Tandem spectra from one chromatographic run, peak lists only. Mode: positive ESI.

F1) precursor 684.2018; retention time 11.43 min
149.0391 = 24 | 167.0461 = 29 | 221.0801 = 30 | 225.0412 = 18 | 239.0900 = 40 | 250.1607 = 19 | 265.1635 = 19 | 266.9914 = 18 | 281.0503 = 18 | 285.0107 = 63 | 292.2060 = 18 | 299.0587 = 24 | 301.0598 = 24 | 341.0158 = 60 | 355.0669 = 73 | 356.0623 = 22 | 357.0645 = 32 | 359.0248 = 100 | 361.0360 = 26 | 429.0963 = 34 | 430.0832 = 30 | 431.0863 = 28 | 570.5390 = 19 | 615.4885 = 26 | 616.5556 = 30 | 619.5327 = 29 | 620.5253 = 18 | 682.5817 = 19

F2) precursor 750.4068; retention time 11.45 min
181.0471 = 7 | 184.0685 = 13 | 185.0654 = 6 | 209.0772 = 5 | 249.1531 = 5 | 253.0668 = 5 | 253.1194 = 6 | 260.0548 = 6 | 271.0786 = 5 | 274.2563 = 6 | 287.2563 = 5 | 461.3168 = 5 | 473.3063 = 6 | 605.1335 = 5 | 605.5542 = 7 | 606.5560 = 5 | 616.4926 = 5 | 616.5543 = 5 | 689.6252 = 5 | 709.3794 = 100 | 709.4784 = 7 | 709.5396 = 5 | 710.3834 = 38 | 711.3775 = 56 | 712.3766 = 16 | 713.3817 = 6 | 737.6782 = 5 | 747.4809 = 5

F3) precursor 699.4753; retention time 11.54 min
106.9647 = 14 | 124.9930 = 10 | 162.0953 = 12 | 166.0601 = 11 | 184.0702 = 100 | 184.1099 = 12 | 259.0851 = 11 | 282.1719 = 19 | 298.9714 = 19 | 311.3039 = 13 | 357.0988 = 14 | 362.3359 = 12 | 418.2492 = 10 | 531.3387 = 11 | 565.2268 = 11 | 577.5101 = 10 | 600.4955 = 12 | 627.0925 = 12 | 641.4975 = 14 | 642.5190 = 10 | 644.5867 = 10 | 650.4091 = 12 | 652.1035 = 10 | 695.5742 = 12 | 695.6407 = 17 | 696.5130 = 11 | 696.5989 = 19 | 696.7333 = 11

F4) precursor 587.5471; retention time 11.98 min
90.9733 = 6 | 97.0954 = 6 | 104.0018 = 6 | 123.0356 = 7 | 154.1509 = 6 | 160.0511 = 8 | 162.0506 = 12 | 162.9920 = 8 | 176.0558 = 7 | 177.1180 = 8 | 190.0202 = 9 | 213.0019 = 7 | 213.1121 = 9 | 216.1264 = 9 | 216.9162 = 8 | 226.9532 = 6 | 237.1879 = 7 | 241.0797 = 8 | 264.2714 = 7 | 311.1642 = 8 | 342.2991 = 6 | 527.3305 = 6 | 565.1777 = 10 | 584.6201 = 10 | 585.3745 = 7 | 585.5208 = 6 | 585.5878 = 10 | 587.5483 = 100

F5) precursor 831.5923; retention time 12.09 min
117.0677 = 16 | 146.9789 = 30 | 166.0929 = 15 | 184.0700 = 29 | 187.9950 = 16 | 290.7404 = 18 | 291.9416 = 18 | 335.1573 = 16 | 337.1839 = 19 | 355.2444 = 15 | 382.1674 = 20 | 429.0828 = 20 | 536.9653 = 17 | 553.4758 = 18 | 625.2102 = 17 | 627.5088 = 17 | 645.4922 = 40 | 649.5403 = 21 | 712.9972 = 18 | 714.5693 = 16 | 748.4998 = 16 | 761.4987 = 18 | 762.4960 = 18 | 770.4743 = 23 | 772.6548 = 18 | 773.5170 = 20 | 777.0097 = 17 | 831.5864 = 100

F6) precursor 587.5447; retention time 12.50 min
87.1186 = 10 | 90.9697 = 18 | 91.9375 = 9 | 135.0005 = 16 | 161.0111 = 10 | 162.0470 = 9 | 162.0824 = 10 | 162.9923 = 10 | 171.0228 = 9 | 176.0624 = 18 | 177.0123 = 10 | 177.1128 = 11 | 216.9546 = 10 | 218.9220 = 15 | 226.9484 = 12 | 233.1853 = 10 | 254.9861 = 13 | 264.2783 = 10 | 281.1172 = 12 | 281.2105 = 11 | 302.9646 = 11 | 353.3254 = 11 | 404.1921 = 9 | 469.0480 = 10 | 584.6151 = 23 | 584.6542 = 10 | 585.6313 = 9 | 587.5475 = 100

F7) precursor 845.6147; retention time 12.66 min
146.0873 = 8 | 149.1330 = 10 | 157.0976 = 10 | 166.1062 = 11 | 184.0747 = 17 | 217.0896 = 11 | 226.9620 = 13 | 279.0812 = 21 | 297.0957 = 11 | 298.1041 = 11 | 409.2199 = 9 | 457.0240 = 10 | 504.2580 = 8 | 529.5255 = 8 | 575.2906 = 8 | 635.4885 = 9 | 663.4423 = 9 | 673.4692 = 10 | 721.4642 = 9 | 734.4945 = 10 | 760.4876 = 10 | 780.5425 = 12 | 780.6327 = 9 | 781.5596 = 12 | 788.5082 = 8 | 842.6409 = 43 | 843.6448 = 13 | 845.6121 = 100

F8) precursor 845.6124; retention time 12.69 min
86.0899 = 7 | 96.0971 = 6 | 184.0734 = 7 | 191.0083 = 7 | 206.1501 = 7 | 207.1045 = 6 | 219.9251 = 8 | 226.9587 = 7 | 235.0991 = 9 | 272.1308 = 6 | 279.0821 = 20 | 281.0942 = 7 | 290.9003 = 6 | 297.0944 = 11 | 297.1280 = 7 | 298.0981 = 13 | 721.5720 = 7 | 725.5220 = 6 | 734.4888 = 6 | 735.4813 = 6 | 741.4529 = 6 | 780.5556 = 17 | 781.9230 = 8 | 783.5582 = 6 | 786.4915 = 6 | 788.5089 = 12 | 842.6471 = 13 | 845.6089 = 100

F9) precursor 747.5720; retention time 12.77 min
97.0988 = 12 | 121.1000 = 12 | 161.1135 = 10 | 184.0681 = 22 | 198.0803 = 10 | 241.0644 = 10 | 260.9520 = 10 | 284.9616 = 10 | 310.3182 = 15 | 339.0796 = 9 | 375.3247 = 10 | 463.2208 = 17 | 487.0605 = 10 | 516.2120 = 10 | 527.4833 = 12 | 544.5112 = 9 | 560.4966 = 9 | 603.5201 = 28 | 604.5370 = 11 | 605.5485 = 29 | 606.5574 = 15 | 619.5154 = 42 | 634.4369 = 15 | 635.4594 = 9 | 635.5590 = 12 | 672.9129 = 9 | 745.5541 = 29 | 747.5695 = 100

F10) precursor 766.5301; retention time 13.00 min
101.0641 = 31 | 102.0662 = 25 | 120.9628 = 16 | 125.1344 = 14 | 164.0037 = 100 | 175.1278 = 16 | 184.0698 = 39 | 205.1767 = 13 | 226.9514 = 14 | 234.0196 = 14 | 239.2273 = 13 | 265.0756 = 13 | 313.2670 = 15 | 344.7664 = 13 | 422.8734 = 13 | 427.8344 = 12 | 554.4843 = 12 | 606.5598 = 14 | 623.5042 = 14 | 625.5169 = 33 | 626.5089 = 14 | 627.5332 = 55 | 628.5339 = 20 | 704.6427 = 13 | 721.4797 = 15 | 723.4814 = 17 | 762.6056 = 13 | 764.5110 = 16

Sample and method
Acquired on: maXis
Run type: blank
Title: 3D WinCF Tubes
